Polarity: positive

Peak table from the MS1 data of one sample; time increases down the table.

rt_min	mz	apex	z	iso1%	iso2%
5.65	137.965	7.7e1	-	-	-
5.65	229.140	5.3e1	-	-	-
5.66	551.131	5.9e1	-	-	-
5.66	114.959	4.9e1	-	-	-
5.67	186.971	1.1e2	-	-	-
5.67	603.283	1.0e2	1	39	-
5.67	178.992	5.8e1	-	-	-
5.67	207.067	3.3e1	-	-	-
5.67	111.519	3.0e1	-	-	-
5.67	777.326	3.9e1	-	-	-
5.67	621.289	3.7e1	-	-	-
5.68	649.284	4.3e1	-	-	-
5.69	457.205	3.7e1	1	46	-
5.71	810.317	5.0e1	-	-	-
5.71	457.213	4.9e1	-	-	-
5.72	142.990	5.0e1	-	-	-
5.73	145.955	1.1e2	1	10	-
5.74	126.968	2.9e1	-	-	-
5.76	140.995	9.2e1	-	-	-
5.76	297.080	4.2e1	-	-	-
5.77	182.963	7.1e1	-	-	-
5.78	191.145	6.1e1	-	-	-
5.78	207.063	3.0e1	-	-	-
5.79	130.967	3.4e1	-	-	-
5.79	100.957	2.9e1	-	-	-
5.80	171.149	4.4e1	-	-	-
5.81	551.129	5.3e1	-	-	-
5.84	241.199	7.8e1	2	37	-
5.85	133.932	2.9e1	-	-	-
5.86	147.936	8.8e1	-	-	-
5.88	139.988	8.1e1	-	-	-
5.88	114.960	5.2e1	-	-	-
5.88	853.349	4.5e1	-	-	-
5.89	513.051	7.7e1	-	-	-
5.89	114.956	3.6e1	-	-	-
5.89	408.986	3.3e1	-	-	-
5.91	547.146	5.9e1	-	-	-
5.92	667.264	3.8e1	-	-	-
5.92	135.970	3.0e1	-	-	-
5.92	1236.791	2.9e1	2	177	-
5.93	1237.035	5.1e1	2	78	-
5.94	573.274	4.2e1	-	-	-
5.94	149.023	3.9e1	-	-	-
5.95	689.925	8.6e1	-	-	-
5.95	573.049	7.6e1	-	-	-
5.95	447.086	5.9e1	-	-	-
5.95	504.066	5.2e1	-	-	-
5.95	335.055	4.5e1	-	-	-
5.95	316.941	3.8e1	-	-	-
5.96	532.041	1.3e2	-	-	-
5.96	371.990	1.0e2	-	-	-
5.96	414.158	9.6e1	1	26	16
5.96	252.108	9.6e1	-	-	-
5.96	687.932	7.9e1	-	-	-
5.96	489.134	7.5e1	-	-	-
5.96	875.287	6.1e1	-	-	-
5.96	373.985	5.7e1	-	-	-
5.96	506.061	5.5e1	-	-	-
5.96	363.994	5.1e1	-	-	-
5.96	170.098	4.7e1	-	-	-
5.96	361.993	3.9e1	-	-	-
5.96	220.101	3.6e1	-	-	-
5.96	186.132	2.9e1	-	-	-
5.96	531.039	2.9e1	-	-	-
5.97	459.123	1.2e2	-	-	-
5.97	326.112	8.9e1	-	-	-
5.97	458.098	8.1e1	-	-	-
5.97	234.097	5.4e1	-	-	-
5.97	472.082	3.0e1	-	-	-
5.98	550.036	1.0e2	-	-	-
5.98	545.061	9.3e1	-	-	-
5.98	552.029	6.3e1	1	37	-
5.98	231.973	2.9e1	-	-	-
5.99	586.088	5.9e1	-	-	-
6.00	149.024	3.6e1	-	-	-
6.00	407.081	6.6e1	-	-	-
6.03	297.081	3.4e1	-	-	-
6.03	133.933	2.9e1	-	-	-
6.05	141.988	3.6e1	-	-	-
6.05	140.996	8.3e1	-	-	-
6.06	128.952	4.3e1	-	-	-
6.06	116.965	3.2e1	-	-	-
6.08	100.956	3.7e1	-	-	-
6.09	599.133	4.4e1	-	-	-
6.10	544.205	4.3e1	-	-	-
6.11	100.960	3.3e1	-	-	-
6.13	140.992	8.9e1	-	-	-
6.13	186.982	6.0e1	-	-	-
6.13	119.959	3.7e1	-	-	-
6.14	575.175	5.7e1	-	-	-
6.16	133.976	6.0e1	-	-	-
6.16	186.956	4.8e1	-	-	-
6.16	114.958	4.1e1	-	-	-
6.16	366.126	4.3e1	-	-	-
6.16	207.063	2.9e1	-	-	-
6.17	599.131	5.0e1	-	-	-
6.17	397.040	3.5e1	-	-	-
6.18	141.958	7.2e1	-	-	-
6.19	126.966	3.1e1	-	-	-
6.22	111.519	3.9e1	-	-	-
6.23	142.990	4.3e1	-	-	-
6.23	141.989	2.9e1	-	-	-
6.24	147.935	8.2e1	-	-	-
6.24	297.081	3.8e1	-	-	-
6.26	343.261	3.7e1	-	-	-
6.27	149.933	7.6e1	-	-	-
6.27	124.962	3.1e1	-	-	-
6.28	677.282	5.6e1	-	-	-
6.28	133.974	3.8e1	-	-	-
6.28	130.967	3.1e1	-	-	-
6.31	600.141	4.6e1	-	-	-
6.32	191.140	1.0e2	-	-	-
6.32	408.991	9.7e1	-	-	-
6.32	179.106	9.0e1	-	-	-
6.32	161.095	7.6e1	-	-	-
6.32	544.210	7.3e1	1	22	-
6.32	231.974	6.3e1	-	-	-
6.32	163.112	5.9e1	-	-	-
6.32	189.090	4.2e1	-	-	-
6.32	507.188	3.6e1	-	-	-
6.32	133.100	3.3e1	-	-	-
6.32	394.048	3.2e1	-	-	-
6.32	207.102	3.0e1	-	-	-
6.33	526.192	8.0e1	1	30	-
6.33	410.984	4.3e1	-	-	-
6.33	421.181	3.5e1	-	-	-
6.33	281.051	2.9e1	-	-	-
6.34	158.962	1.1e2	-	-	-
6.34	178.989	4.8e1	-	-	-
6.34	631.280	4.2e1	-	-	-
6.35	693.275	8.7e1	-	-	-
6.35	154.967	7.7e1	-	-	-
6.37	116.960	3.3e1	-	-	-
6.38	177.054	4.8e1	-	-	-
6.38	142.993	4.2e1	-	-	-
6.39	147.935	8.0e1	-	-	-
6.40	114.959	4.0e1	-	-	-
6.41	156.990	3.0e1	-	-	-
6.42	102.507	3.1e1	-	-	-
6.43	141.959	8.5e1	-	-	-
6.44	177.052	4.6e1	-	-	-
6.44	135.969	3.0e1	-	-	-
6.45	139.987	6.7e1	-	-	-
6.46	141.988	3.4e1	-	-	-
6.46	174.958	3.1e1	-	-	-
6.47	101.966	8.0e1	1	9	-
6.47	124.963	3.1e1	-	-	-
6.49	182.962	7.1e1	-	-	-
6.51	130.968	3.6e1	-	-	-
6.51	108.962	3.3e1	-	-	-
6.52	186.974	7.9e1	-	-	-
6.53	125.965	6.8e1	-	-	-
6.54	100.959	4.2e1	-	-	-
6.54	111.519	3.4e1	-	-	-
6.54	133.931	3.1e1	-	-	-
6.55	114.961	3.8e1	-	-	-
6.56	149.932	7.6e1	-	-	-
6.59	149.024	3.6e1	-	-	-
6.60	100.962	3.5e1	-	-	-
6.61	399.051	4.2e1	-	-	-
6.61	119.959	3.7e1	-	-	-
6.61	126.966	2.9e1	-	-	-
6.62	102.506	3.1e1	-	-	-
6.63	663.264	9.4e1	1	38	-
6.63	186.978	7.6e1	-	-	-
6.64	495.221	3.8e1	-	-	-
6.65	422.176	5.6e1	-	-	-
6.66	647.272	5.8e1	-	-	-
6.66	495.078	5.1e1	-	-	-
6.67	493.085	1.0e2	-	-	-
6.67	206.065	4.8e1	-	-	-
6.67	297.086	4.2e1	-	-	-
6.67	408.987	4.1e1	-	-	-
6.67	130.965	3.2e1	-	-	-
6.68	145.953	9.2e1	-	-	-
6.69	182.960	6.1e1	-	-	-
6.71	186.981	7.9e1	-	-	-
6.71	100.959	4.0e1	-	-	-
6.73	139.988	7.6e1	-	-	-
6.73	133.975	5.2e1	-	-	-
6.75	128.955	3.3e1	-	-	-
6.80	177.054	5.3e1	-	-	-
6.81	187.928	3.1e1	-	-	-
6.81	135.970	3.0e1	-	-	-
6.82	133.934	3.5e1	-	-	-
6.84	125.965	7.2e1	-	-	-
6.84	633.259	3.9e1	-	-	-
6.88	304.978	4.0e1	-	-	-
6.88	449.094	3.6e1	-	-	-
6.88	126.964	2.9e1	-	-	-
6.93	579.159	6.0e1	-	-	-
6.96	297.082	3.7e1	-	-	-
6.98	186.973	8.1e1	-	-	-
6.98	114.959	4.4e1	-	-	-
6.98	100.959	4.2e1	-	-	-
6.98	145.953	8.1e1	-	-	-
6.98	141.985	3.3e1	-	-	-
6.99	147.934	8.7e1	-	-	-
7.01	178.991	6.1e1	-	-	-
7.05	140.952	1.0e2	-	-	-
